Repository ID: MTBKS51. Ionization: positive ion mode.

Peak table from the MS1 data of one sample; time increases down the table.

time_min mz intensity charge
17.76 379.300 9.3e1 -
17.76 313.229 9.0e1 -
17.76 717.566 8.2e1 -
17.76 500.395 7.3e1 -
17.77 453.401 1.3e2 -
17.77 574.507 1.3e2 -
17.77 702.543 1.3e2 -
17.77 523.478 1.3e2 -
17.77 701.548 1.2e2 -
17.77 611.523 1.1e2 -
17.77 712.617 1.0e2 -
17.77 575.514 9.5e1 -
17.77 676.656 9.0e1 -
17.77 462.386 8.3e1 -
17.77 692.684 7.9e1 -
17.77 663.647 7.1e1 -
17.77 322.292 7.0e1 -
17.77 381.321 6.1e1 -
17.77 651.651 6.0e1 -
17.77 291.248 4.8e1 -
17.77 805.607 4.7e1 -
17.77 720.707 4.6e1 -
17.77 559.476 1.2e2 -
17.77 443.330 1.2e2 -
17.77 435.357 1.1e2 -
17.77 670.594 1.1e2 -
17.77 417.308 1.1e2 -
17.77 395.332 1.0e2 -
17.77 380.320 9.2e1 -
17.77 746.565 9.1e1 -
17.77 696.590 8.9e1 -
17.77 697.575 8.4e1 -
17.77 623.602 7.7e1 -
17.77 462.378 7.6e1 -
17.77 383.329 6.1e1 -
17.77 699.215 5.6e1 -
17.77 460.359 5.5e1 -
17.77 904.709 4.2e1 -
17.78 421.346 1.2e2 -
17.78 437.373 1.2e2 -
17.78 504.430 1.2e2 -
17.78 528.841 8.0e1 -
17.79 411.353 1.0e2 -
17.79 704.687 7.2e1 -
17.79 484.828 6.0e1 -
17.79 744.570 5.9e1 -
17.80 635.623 6.5e1 -
17.81 508.824 9.8e1 -
17.82 104.008 1.2e2 -
17.83 201.975 1.1e2 -
17.83 224.990 6.6e1 -
17.84 284.835 1.0e2 -
17.84 276.800 3.6e1 -
17.86 111.982 1.3e2 -
17.86 199.980 9.2e1 -
17.87 130.008 8.7e1 -
17.87 125.959 8.1e1 -
17.87 163.989 5.0e1 -
17.88 158.002 1.4e2 -
17.88 289.854 1.1e2 -
17.88 110.519 8.2e1 -
17.88 328.877 7.6e1 -
17.88 270.885 7.5e1 -
17.88 140.954 5.2e1 -
17.88 171.991 1.1e2 -
17.88 277.858 8.1e1 -
17.88 253.840 5.0e1 -
17.88 124.958 3.9e1 -
17.88 332.871 3.1e1 -
17.88 213.890 3.0e1 -
17.88 117.935 3.0e1 -
17.89 277.861 8.1e1 -
17.89 312.887 5.5e1 -
17.89 126.962 5.2e1 -
17.89 375.784 3.3e1 -
17.90 145.932 6.4e1 -
17.90 102.013 5.5e1 -
17.90 199.985 5.3e1 -
17.90 326.873 5.0e1 -
17.90 129.954 4.4e1 -
17.91 297.877 1.4e2 -
17.91 304.881 1.1e2 -
17.91 289.849 7.3e1 -
17.91 307.873 6.3e1 -
17.91 512.814 4.5e1 -
17.91 404.785 4.2e1 -
17.91 152.999 4.0e1 -
17.91 132.956 3.2e1 -
17.92 169.977 1.1e2 -
17.92 200.995 4.7e1 -
17.92 301.879 4.1e1 -
17.93 156.969 8.9e1 -
17.93 494.805 5.1e1 -
17.93 117.940 4.0e1 -
17.93 375.778 3.9e1 -
17.93 525.705 3.3e1 -
17.94 112.961 5.8e1 -
17.94 328.887 5.6e1 -
17.94 298.882 4.0e1 -
17.94 109.020 3.4e1 -
17.94 408.780 1.2e2 -
17.94 180.991 4.3e1 -
17.94 143.039 3.1e1 -
17.94 152.952 3.0e1 -
17.95 304.887 9.3e1 -
17.95 155.989 6.5e1 -
17.95 263.867 5.6e1 -
17.96 371.781 5.5e1 -
17.97 139.964 1.3e2 -
17.97 254.857 7.4e1 -
17.98 147.968 9.6e1 -
17.98 184.981 8.1e1 -
17.98 276.891 6.1e1 -
17.98 140.956 5.3e1 -
17.98 260.878 4.6e1 -
17.98 165.982 3.5e1 -
17.99 138.994 5.4e1 -
17.99 597.636 3.3e1 -
17.99 328.895 3.2e1 -
17.99 453.776 5.6e1 -
17.99 127.966 3.1e1 -
18.00 259.885 9.8e1 -
18.01 408.786 1.1e2 -
18.01 277.861 4.5e1 -
18.01 137.969 3.1e1 -
18.03 299.891 9.5e1 -
18.03 112.956 4.3e1 -
18.03 131.970 3.9e1 -
18.03 481.720 3.3e1 -
18.04 285.883 5.6e1 -
18.04 305.886 5.4e1 -
18.05 114.966 1.3e2 -
18.05 303.877 7.2e1 -
18.05 156.970 5.9e1 -
18.05 241.884 3.7e1 -
18.05 318.791 5.8e1 -
18.06 509.712 4.6e1 -
18.06 361.790 3.0e1 -
18.07 244.866 4.3e1 -
18.13 139.963 9.3e1 -
18.14 131.969 4.0e1 -
18.15 156.965 3.8e1 -
18.16 112.959 3.5e1 -
18.16 276.891 3.3e1 -
18.18 263.861 3.9e1 -
18.18 303.883 3.7e1 -
18.19 117.937 3.0e1 -
18.21 186.955 8.8e1 -
18.22 408.781 3.7e1 -
18.29 258.879 1.1e2 -
18.29 145.932 5.1e1 -
18.31 145.928 4.1e1 -
18.36 263.863 3.1e1 -
18.40 143.960 5.8e1 -
18.44 135.943 3.2e1 -
18.48 139.966 4.7e1 -
18.52 146.937 4.4e1 -
18.52 135.943 4.1e1 -
18.54 139.966 4.3e1 -
18.59 159.969 3.3e1 -
18.61 117.935 5.2e1 -
18.61 135.945 4.5e1 -
18.72 117.936 5.2e1 -
18.75 145.928 4.7e1 -
18.76 142.961 3.9e1 -
18.84 145.931 5.7e1 -
18.86 146.937 4.7e1 -
18.86 130.966 4.5e1 -
19.00 143.958 5.5e1 -
19.01 145.932 5.6e1 -
19.04 163.941 3.2e1 -
19.05 145.928 5.2e1 -
19.08 135.945 6.3e1 -
19.10 145.934 5.3e1 -
19.12 107.950 4.2e1 -
19.16 143.959 3.8e1 -
19.19 106.991 3.9e1 -
19.23 186.956 3.2e1 -
19.25 143.958 5.0e1 -
19.32 149.952 3.1e1 -
